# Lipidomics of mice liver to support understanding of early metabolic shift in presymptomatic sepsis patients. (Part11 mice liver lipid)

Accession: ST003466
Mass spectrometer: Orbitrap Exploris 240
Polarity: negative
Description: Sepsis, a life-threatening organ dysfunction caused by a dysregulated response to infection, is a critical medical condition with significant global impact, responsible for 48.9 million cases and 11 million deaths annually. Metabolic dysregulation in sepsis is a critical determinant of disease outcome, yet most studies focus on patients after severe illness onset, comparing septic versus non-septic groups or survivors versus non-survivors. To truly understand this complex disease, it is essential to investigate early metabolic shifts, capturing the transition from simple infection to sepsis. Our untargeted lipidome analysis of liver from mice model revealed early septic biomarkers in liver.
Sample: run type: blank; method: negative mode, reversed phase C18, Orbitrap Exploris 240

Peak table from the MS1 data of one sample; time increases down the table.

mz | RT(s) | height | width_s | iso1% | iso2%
267.848 | 698 | 2.6e4 | 6 | - | -
227.795 | 699 | 4.8e4 | 3 | - | -
227.894 | 699 | 4.7e4 | 3 | - | -
252.927 | 699 | 4.6e4 | 9 | - | -
205.988 | 699 | 4.3e4 | 8 | - | -
790.783 | 699 | 3.2e4 | 14 | - | -
273.827 | 699 | 2.9e4 | 9 | - | -
393.171 | 700 | 2.5e4 | 13 | - | -
324.882 | 700 | 2.6e4 | 28 | - | -
690.843 | 701 | 3.8e4 | 49 | - | -
243.955 | 701 | 2.7e4 | 36 | - | -
692.778 | 701 | 2.4e4 | 14 | - | -
684.827 | 701 | 3.2e4 | 20 | - | -
640.837 | 701 | 2.9e4 | 5 | - | -
541.839 | 701 | 2.8e4 | 28 | - | -
848.748 | 701 | 2.5e4 | 7 | - | -
312.857 | 701 | 2.5e4 | 9 | - | -
509.880 | 701 | 2.4e4 | 18 | - | -
722.795 | 702 | 4.5e4 | 51 | - | -
544.840 | 702 | 3.0e4 | 23 | - | -
651.808 | 702 | 2.9e4 | 5 | - | -
392.870 | 702 | 2.6e4 | 7 | - | -
674.797 | 702 | 2.4e4 | 7 | - | -
690.779 | 703 | 3.8e4 | 5 | - | -
427.858 | 703 | 3.2e4 | 44 | - | -
348.984 | 703 | 2.9e4 | 6 | - | -
260.932 | 703 | 2.5e4 | 17 | - | -
656.808 | 704 | 3.3e4 | 40 | - | -
344.885 | 704 | 2.8e4 | 21 | - | -
366.910 | 704 | 2.8e4 | 18 | - | -
278.828 | 705 | 4.5e4 | 72 | - | -
687.773 | 705 | 3.0e4 | 4 | - | -
590.834 | 705 | 3.5e4 | 27 | - | -
608.331 | 705 | 3.2e4 | 26 | - | -
625.802 | 706 | 2.9e4 | 4 | - | -
299.919 | 707 | 3.9e4 | 19 | - | -
351.942 | 707 | 3.8e4 | 7 | - | -
503.140 | 707 | 3.2e4 | 15 | - | -
275.824 | 707 | 3.1e4 | 13 | - | -
526.849 | 707 | 3.1e4 | 34 | - | -
